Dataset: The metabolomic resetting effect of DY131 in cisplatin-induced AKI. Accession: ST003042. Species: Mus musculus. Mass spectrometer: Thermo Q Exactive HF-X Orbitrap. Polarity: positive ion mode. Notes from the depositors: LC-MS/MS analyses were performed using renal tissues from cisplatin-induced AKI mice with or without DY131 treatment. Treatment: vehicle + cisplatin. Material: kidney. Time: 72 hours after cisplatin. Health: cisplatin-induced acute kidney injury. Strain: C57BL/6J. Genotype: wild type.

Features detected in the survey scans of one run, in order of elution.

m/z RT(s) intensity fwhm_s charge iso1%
340.1 151 7.3e4 39 - -
127.1 151 6.7e4 27 - -
173.1 151 5.4e4 11 - -
252.1 151 4.6e4 8 - -
165.1 152 3.1e5 16 - -
169.1 152 2.5e5 23 - -
160.1 152 1.7e5 19 - -
237.2 152 7.3e4 19 - -
96.0 152 5.1e4 12 - -
253.1 153 1.3e5 6 - -
247.1 153 1.2e5 11 - -
186.1 153 8.8e4 7 - -
298.1 153 6.9e4 18 - -
187.1 153 5.4e4 23 - -
456.1 153 5.3e4 9 - -
208.2 154 2.9e5 90 - -
138.1 154 2.1e5 25 - -
288.3 154 1.3e5 20 - -
144.1 154 1.1e5 11 - -
236.1 154 5.3e4 9 - -
83.1 155 3.2e5 5 - -
129.1 155 3.0e5 17 - -
191.1 155 1.8e5 6 - -
178.1 155 1.3e5 17 - -
148.1 155 7.8e4 16 - -
141.1 155 7.2e4 15 - -
84.1 156 2.5e5 40 - -
140.1 157 2.3e5 6 - -
283.1 157 2.1e5 5 - -
290.1 157 1.5e5 8 - -
83.1 158 3.0e5 6 - -
368.4 158 2.9e5 7 1 29
557.3 158 2.7e5 11 1 35
339.3 158 1.9e5 10 - -
574.3 158 1.4e5 9 1 42
342.3 160 1.5e5 6 - -
366.3 160 2.4e5 5 - -
882.6 160 1.8e5 5 - -
340.3 160 1.3e5 7 - -
508.3 161 1.4e5 4 - -
199.0 162 2.5e5 26 - -
484.3 162 1.8e5 6 - -
139.0 163 3.1e5 4 - -
256.3 165 3.0e5 22 - -
583.5 165 2.0e5 5 - -
147.0 167 3.7e5 10 - -
728.6 169 3.4e5 4 - -
398.8 172 2.7e5 5 - -
239.1 172 2.1e5 9 - -
603.5 173 1.7e5 5 - -
90.1 173 1.6e5 14 - -
575.5 175 3.4e5 4 - -
199.0 175 3.0e5 13 - -
576.5 175 2.1e5 3 - -
140.1 175 1.5e5 4 - -
201.0 175 1.4e5 6 - -
124.1 175 1.3e5 7 - -
832.6 176 1.8e5 5 - -
520.8 176 1.3e5 4 - -
223.1 176 1.1e5 6 - -
98.1 176 8.6e4 5 - -
257.1 177 3.4e5 5 - -
110.1 177 2.6e5 12 - -
385.3 177 1.7e5 4 - -
160.1 177 1.7e5 6 - -
557.3 177 1.7e5 3 - -
194.1 177 8.1e4 5 - -
206.1 178 3.1e5 11 - -
89.1 178 1.4e5 7 - -
627.5 178 1.4e5 5 - -
167.0 178 1.3e5 5 - -
678.5 178 1.2e5 4 - -
375.1 178 1.0e5 5 - -
303.1 178 9.3e4 5 - -
95.0 178 9.0e4 6 - -
170.1 178 8.1e4 5 - -
140.0 178 2.0e5 12 - -
285.1 178 1.9e5 12 - -
341.3 178 1.6e5 4 - -
81.1 178 9.2e4 9 - -
196.0 178 7.2e4 4 - -
310.2 178 6.6e4 4 - -
97.0 179 2.9e5 8 - -
116.1 179 6.3e4 5 - -
286.1 180 3.6e5 4 - -
337.3 180 2.8e5 3 - -
509.3 180 1.7e5 3 - -
824.6 180 1.3e5 6 - -
169.1 181 2.7e5 9 - -
74.1 184 2.3e5 15 - -
309.1 186 3.6e5 6 - -
719.1 189 3.5e5 6 - -
218.1 189 2.0e5 3 - -
336.1 189 2.0e5 7 - -
553.1 190 3.5e5 3 - -
552.1 190 2.6e5 3 - -
285.1 190 2.4e5 21 - -
154.0 190 2.2e5 5 - -
873.1 190 2.0e5 4 1 78
363.2 190 1.6e5 5 - -
219.1 190 1.5e5 9 - -
342.0 190 1.4e5 5 - -
391.1 190 1.2e5 4 - -
446.1 191 2.2e5 7 - -
283.0 191 1.4e5 5 - -
320.1 193 2.0e5 3 - -
125.1 194 3.7e5 26 - -
239.1 194 3.4e5 5 - -
157.0 194 2.1e5 7 - -
809.6 194 1.7e5 8 - -
326.1 194 1.3e5 17 - -
148.0 194 1.1e5 7 - -
127.1 194 9.3e4 24 - -
768.6 194 8.2e4 11 - -
141.1 194 7.9e4 18 - -
746.6 194 6.4e4 8 - -
144.1 194 6.3e4 13 - -
510.4 194 5.6e4 4 - -
866.6 195 2.0e5 5 - -
97.0 195 1.9e5 16 - -
757.6 195 1.7e5 6 - -
572.3 195 1.6e5 5 - -
153.1 195 1.0e5 45 - -
83.1 196 2.7e5 28 - -
256.3 196 8.8e4 8 - -
484.4 196 8.8e4 4 - -
729.6 197 3.1e5 7 - -
554.3 197 2.8e5 4 - -
482.4 197 1.5e5 6 - -
279.2 197 1.3e5 7 - -
95.1 197 5.9e4 29 - -
337.1 197 5.2e4 14 - -
199.0 197 3.5e5 16 - -
731.6 197 3.5e5 7 - -
530.3 197 2.8e5 4 - -
169.1 197 2.7e5 23 - -
147.0 197 2.6e5 30 - -
199.1 197 1.1e5 8 - -
98.1 197 9.3e4 13 - -
742.5 197 8.4e4 8 - -
740.5 197 7.7e4 19 - -
187.1 197 7.4e4 10 - -
248.1 198 1.0e5 5 - -
90.1 198 1.0e5 27 - -
88.0 199 2.1e5 11 - -
726.6 199 1.7e5 7 - -
201.0 199 1.5e5 21 - -
149.1 199 4.6e4 16 - -
220.0 200 3.3e5 8 - -
242.1 200 2.4e5 5 - -
470.3 200 2.2e5 5 - -
391.8 200 2.1e5 5 - -
140.1 200 1.8e5 16 - -
139.0 200 1.7e5 21 - -
721.5 200 1.6e5 5 - -
722.5 200 1.5e5 5 - -
392.3 200 1.3e5 5 - -
724.5 200 1.2e5 6 - -
723.0 200 1.2e5 5 - -
722.0 200 1.1e5 5 - -
174.1 201 7.0e4 4 - -
317.2 202 3.3e5 5 - -
218.1 202 1.3e5 4 - -
358.2 202 1.2e5 4 - -
835.7 202 9.0e4 4 - -
158.1 203 3.8e5 5 - -
414.4 203 3.3e5 5 - -
833.6 203 1.3e5 3 - -
608.4 203 7.0e4 6 - -
777.1 203 5.3e4 7 - -
504.3 204 2.6e5 5 - -
505.3 204 2.3e5 5 - -
282.1 204 1.5e5 5 - -
580.4 204 1.2e5 7 - -
505.8 204 1.2e5 5 - -
324.1 204 1.0e5 5 - -
251.0 204 9.4e4 5 - -
336.1 205 3.5e5 4 - -
783.6 205 3.3e5 5 - -
162.1 205 3.3e5 5 - -
198.5 205 2.4e5 4 - -
116.0 205 2.4e5 5 - -
339.1 205 1.8e5 5 - -
113.0 205 1.8e5 11 - -
396.1 205 1.5e5 5 - -
328.2 205 1.1e5 7 - -
180.0 205 7.0e4 20 - -
197.0 205 7.0e4 6 - -
204.1 205 5.3e4 4 - -
450.3 206 3.5e5 6 - -
422.3 206 2.3e5 4 - -
355.0 206 2.0e5 5 - -
88.1 206 2.0e5 6 - -
212.1 206 9.1e4 16 - -
119.0 206 7.2e4 5 - -
163.0 206 7.1e4 17 - -
365.1 206 6.0e4 6 - -
205.1 206 5.3e4 5 - -
170.1 206 5.3e4 9 - -
450.8 207 2.1e5 5 - -
